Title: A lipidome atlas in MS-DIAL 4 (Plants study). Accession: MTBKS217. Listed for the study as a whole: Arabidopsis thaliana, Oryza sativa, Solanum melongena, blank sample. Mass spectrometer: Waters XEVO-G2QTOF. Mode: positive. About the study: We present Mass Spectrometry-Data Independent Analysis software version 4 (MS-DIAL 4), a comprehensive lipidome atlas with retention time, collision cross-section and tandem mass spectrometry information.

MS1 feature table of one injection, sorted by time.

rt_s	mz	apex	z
437	618.617	2.3e3	-
437	653.654	1.6e3	-
437	679.618	1.0e3	-
437	688.663	8.1e2	-
437	907.533	4.3e2	-
437	371.313	3.8e2	-
438	698.663	2.6e3	-
438	296.333	2.3e3	-
438	893.552	1.6e3	-
438	614.590	1.1e3	-
438	199.171	5.6e2	-
438	700.661	5.0e2	-
438	896.567	2.7e2	-
440	665.640	1.6e3	-
440	650.640	1.3e3	-
440	707.606	1.1e3	-
440	537.429	1.1e3	-
440	551.426	9.7e2	-
440	708.615	9.6e2	-
440	629.589	9.4e2	1
440	635.605	8.4e2	-
440	543.487	7.0e2	-
440	690.503	5.4e2	-
440	428.377	4.1e2	-
441	665.656	1.3e3	1
441	752.659	8.1e2	-
441	167.030	4.3e2	-
441	114.092	3.3e2	-
441	862.611	2.0e3	1
442	449.339	7.3e2	-
442	659.618	3.5e2	-
442	710.644	2.2e3	-
442	890.046	1.4e3	-
442	427.367	9.1e2	-
442	898.794	8.4e2	-
442	151.097	5.6e2	-
442	543.505	5.6e2	-
442	637.549	5.5e2	-
442	970.829	5.3e2	-
442	712.646	4.9e2	-
